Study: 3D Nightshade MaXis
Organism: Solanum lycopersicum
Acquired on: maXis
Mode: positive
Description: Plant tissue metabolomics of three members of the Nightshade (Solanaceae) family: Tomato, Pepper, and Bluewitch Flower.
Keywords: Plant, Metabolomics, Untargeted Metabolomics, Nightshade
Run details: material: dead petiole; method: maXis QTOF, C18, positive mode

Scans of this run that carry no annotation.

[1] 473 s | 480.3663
# m/z  norm. int.
123.0446  83
125.0928  58
140.0702  450
141.0728  53
168.0652  999
169.0682  77

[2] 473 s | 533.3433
# m/z  norm. int.
221.0788  80
239.1305  78
313.2751  109
531.3726  85
533.3442  999

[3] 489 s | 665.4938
# m/z  norm. int.
133.1007  47
313.2769  105
353.2283  151
407.2517  54
409.2553  124
410.2687  47
662.4634  134
663.4747  500
665.4927  999

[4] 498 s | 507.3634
# m/z  norm. int.
195.0973  86
251.1223  55
313.2694  45
505.3503  145
507.3640  999

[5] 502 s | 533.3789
# m/z  norm. int.
109.1013  24
221.1140  109
222.1182  36
239.1633  28
257.2477  23
277.1382  71
313.2717  61
533.3805  999

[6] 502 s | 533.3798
# m/z  norm. int.
221.1142  154
222.1172  24
277.1412  147
313.2762  30
533.3798  999

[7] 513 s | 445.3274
# m/z  norm. int.
165.0876  38
443.2344  33
445.3268  999

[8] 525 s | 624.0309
# m/z  norm. int.
331.9534  29
393.9708  47
415.9728  37
455.9857  47
475.9921  36
477.9886  89
540.0051  177
541.0068  27
558.0160  64
622.0287  999

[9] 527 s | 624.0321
# m/z  norm. int.
331.9511  25
393.9694  37
413.9749  39
415.9695  32
475.9940  32
477.9884  69
540.0045  172
558.0142  44
622.0295  999
624.0294  36

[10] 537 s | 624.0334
# m/z  norm. int.
313.2736  27
393.9713  42
413.9759  44
455.9835  38
475.9910  42
477.9902  64
540.0052  150
558.0191  53
622.0282  999
624.0374  32

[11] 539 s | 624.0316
# m/z  norm. int.
351.9557  27
393.9699  37
415.9732  28
455.9854  48
475.9931  44
477.9875  64
540.0048  166
558.0154  44
622.0291  999
624.0337  27

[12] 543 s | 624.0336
# m/z  norm. int.
289.9412  31
393.9724  31
413.9772  31
455.9839  40
475.9904  39
477.9885  72
540.0057  116
541.0092  37
558.0151  83
622.0295  999

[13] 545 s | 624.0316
# m/z  norm. int.
393.9673  33
413.9727  45
415.9744  31
455.9828  36
475.9949  33
477.9870  84
540.0048  217
558.0140  45
622.0295  999
624.0345  31

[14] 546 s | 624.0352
# m/z  norm. int.
269.9348  27
393.9695  43
413.9763  38
455.9905  32
475.9912  40
477.9864  65
540.0044  170
541.0106  28
558.0145  67
622.0302  999
